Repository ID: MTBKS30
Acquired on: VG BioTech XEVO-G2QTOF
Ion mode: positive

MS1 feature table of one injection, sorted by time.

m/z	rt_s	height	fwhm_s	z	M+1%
186.980	557	3.0e2	7	-	-
279.226	557	1.8e2	2	-	-
1103.042	557	1.5e2	2	-	-
1102.827	558	3.0e2	3	1	56
158.003	558	1.6e2	5	-	-
91.504	558	2.8e2	4	-	-
1103.804	558	1.7e2	3	-	-
153.129	558	1.5e2	2	-	-
163.036	559	1.6e2	2	-	-
1103.326	559	2.0e2	2	-	-
147.935	559	1.3e2	2	-	-
255.229	560	2.5e2	5	-	-
521.334	560	2.3e2	4	-	-
1103.063	560	1.5e2	4	-	-
224.165	560	2.4e2	7	-	-
223.990	560	2.0e2	8	-	-
113.017	562	3.2e2	4	-	-
267.172	562	2.6e2	3	-	-
110.019	562	2.4e2	2	-	-
149.933	562	1.8e2	12	-	-
91.501	562	1.7e2	3	-	-
521.354	562	2.6e2	3	-	-
279.234	562	2.6e2	8	-	-
188.957	562	1.8e2	3	-	-
381.081	562	1.3e2	5	-	-
407.255	562	1.6e2	2	-	-
182.963	562	1.5e2	5	-	-
130.047	562	1.4e2	6	-	-
1103.805	562	1.4e2	2	-	-
297.242	562	1.8e2	5	-	-
90.505	563	4.7e2	4	-	-
353.272	563	2.9e2	2	-	-
281.237	563	1.4e2	3	-	-
326.380	563	2.9e2	4	-	-
353.266	563	1.8e2	1	-	-
169.089	563	2.0e2	1	-	-
148.060	563	2.5e2	2	-	-
281.243	563	1.9e2	2	-	-
261.220	563	1.3e2	2	-	-
186.984	564	2.6e2	2	-	-
353.276	564	2.1e2	1	-	-
112.519	564	2.6e2	6	-	-
142.124	564	1.3e2	1	-	-
186.955	565	1.3e2	2	-	-
110.019	565	2.3e2	3	-	-
109.522	565	1.4e2	1	-	-
188.957	565	2.4e2	3	-	-
190.958	565	1.8e2	5	-	-
169.085	565	1.7e2	2	-	-
160.982	565	1.4e2	2	-	-
171.152	565	1.8e2	2	-	-
131.533	565	2.5e2	2	-	-
281.249	566	1.9e2	1	-	-
156.990	566	1.9e2	3	-	-
297.244	566	1.4e2	4	-	-
520.340	566	1.4e2	1	-	-
182.962	566	1.5e2	2	-	-
114.018	566	1.4e2	4	-	-
224.167	567	1.5e2	2	-	-
286.907	567	1.3e2	3	-	-
186.981	567	3.7e2	4	-	-
195.993	567	1.6e2	3	-	-
281.256	567	1.6e2	2	-	-
90.502	567	2.3e2	3	-	-
281.243	567	1.5e2	3	-	-
141.981	567	3.2e2	3	-	-
163.040	568	2.8e2	1	-	-
255.230	568	2.3e2	5	-	-
251.196	568	1.5e2	1	-	-
148.059	568	1.6e2	3	-	-
223.991	569	1.8e2	2	-	-
223.985	569	1.8e2	5	-	-
279.225	570	2.2e2	4	-	-
224.162	570	1.7e2	7	-	-
130.049	570	1.9e2	11	-	-
195.994	570	1.3e2	3	-	-
131.533	570	2.1e2	7	-	-
281.247	570	2.0e2	5	-	-
186.979	571	4.5e2	4	-	-
169.085	571	1.9e2	3	-	-
335.194	572	1.8e2	3	-	-
148.061	572	2.1e2	4	-	-
190.954	573	1.4e2	3	-	-
182.962	573	1.9e2	2	-	-
104.106	573	1.3e2	6	-	-
223.987	573	3.3e2	3	-	-
188.958	573	2.6e2	7	-	-
381.075	573	2.2e2	2	-	-
255.230	573	2.0e2	4	-	-
281.255	573	1.8e2	2	-	-
186.981	574	3.2e2	4	-	-
370.402	574	1.5e2	2	-	-
153.130	574	1.4e2	3	-	-
171.147	574	1.4e2	2	-	-
354.413	574	2.8e2	1	-	-
279.239	574	1.9e2	1	-	-
149.932	574	1.9e2	7	-	-
284.914	574	1.5e2	2	-	-
91.506	575	2.2e2	1	-	-
147.930	575	1.5e2	3	-	-
94.046	575	1.4e2	1	-	-
158.960	575	2.6e2	3	-	-
255.235	575	3.0e2	2	-	-
195.993	575	1.4e2	3	-	-
156.991	576	2.6e2	3	-	-
186.984	576	2.3e2	1	-	-
106.085	576	1.6e2	3	-	-
381.082	576	1.3e2	3	-	-
283.266	576	1.8e2	1	-	-
496.340	576	1.8e2	2	-	-
91.501	576	2.6e2	2	-	-
190.957	577	1.8e2	2	-	-
241.215	577	1.6e2	3	-	-
182.958	577	1.4e2	3	-	-
112.520	577	3.1e2	1	-	-
148.062	577	1.8e2	2	-	-
169.978	577	1.6e2	2	-	-
113.020	578	1.3e2	2	-	-
106.084	578	2.0e2	1	-	-
182.961	578	1.6e2	1	-	-
223.988	578	3.0e2	2	-	-
283.265	578	1.5e2	2	-	-
190.962	578	1.4e2	2	-	-
281.242	579	1.6e2	6	-	-
112.523	579	1.5e2	2	-	-
142.125	579	1.4e2	1	-	-
284.915	579	1.3e2	2	-	-
131.532	579	2.0e2	3	-	-
255.232	580	3.8e2	12	-	-
156.991	580	2.1e2	1	-	-
142.991	580	1.4e2	2	-	-
354.414	580	4.0e2	5	-	-
224.170	580	1.5e2	2	-	-
297.241	580	1.3e2	1	-	-
169.084	580	1.6e2	8	-	-
91.507	581	2.7e2	3	-	-
158.985	581	1.5e2	5	-	-
279.229	581	2.2e2	3	-	-
94.044	581	1.3e2	3	-	-
112.518	583	3.6e2	6	-	-
281.247	583	2.1e2	6	-	-
99.512	583	1.4e2	5	-	-
195.992	583	1.3e2	3	-	-
130.049	583	2.4e2	10	-	-
224.161	583	2.0e2	3	-	-
284.910	583	1.9e2	8	-	-
165.983	583	1.4e2	9	-	-
186.981	584	4.2e2	9	-	-
132.532	584	1.6e2	1	-	-
163.038	584	2.8e2	8	-	-
223.988	584	2.5e2	3	-	-
335.198	584	1.6e2	3	-	-
131.535	584	2.1e2	8	-	-
149.932	584	1.8e2	2	-	-
182.959	584	1.4e2	6	-	-
354.409	584	2.5e2	4	-	-
142.989	584	1.6e2	2	-	-
279.227	585	2.5e2	5	-	-
281.250	585	3.1e2	1	-	-
148.059	585	2.1e2	3	-	-
165.983	585	1.4e2	2	-	-
182.963	586	1.9e2	2	-	-
284.909	586	1.6e2	3	-	-
141.982	586	2.6e2	4	-	-
156.989	586	2.4e2	4	-	-
110.019	586	2.0e2	1	-	-
188.955	586	1.4e2	2	-	-
255.227	587	3.9e2	2	-	-
113.016	587	3.4e2	5	-	-
111.521	587	5.2e2	2	-	-
130.054	587	1.4e2	3	-	-
163.040	588	2.6e2	2	-	-
190.956	588	2.4e2	4	-	-
188.957	588	2.0e2	2	-	-
140.997	588	3.2e2	2	-	-
101.072	588	1.6e2	2	-	-
354.411	588	2.4e2	1	-	-
224.167	589	2.4e2	1	-	-
94.046	589	1.4e2	1	-	-
141.984	589	2.9e2	5	-	-
158.961	589	2.4e2	1	-	-
182.962	589	3.4e2	2	-	-
195.992	589	1.5e2	2	-	-
156.989	589	2.2e2	2	-	-
454.284	590	3.4e2	4	-	-
281.246	590	2.4e2	3	-	-
158.002	590	1.3e2	6	-	-
223.994	591	1.7e2	5	-	-
148.060	591	2.6e2	3	-	-
142.121	591	1.6e2	4	-	-
190.963	591	1.4e2	3	-	-
449.109	591	1.3e2	5	-	-
279.230	591	3.8e2	6	-	-
141.981	593	2.3e2	9	-	-
224.168	593	1.9e2	3	-	-
156.989	593	1.7e2	4	-	-
522.357	593	3.3e2	1	-	-
85.076	594	1.4e2	4	-	-
132.530	594	1.4e2	3	-	-
112.517	595	2.9e2	2	-	-
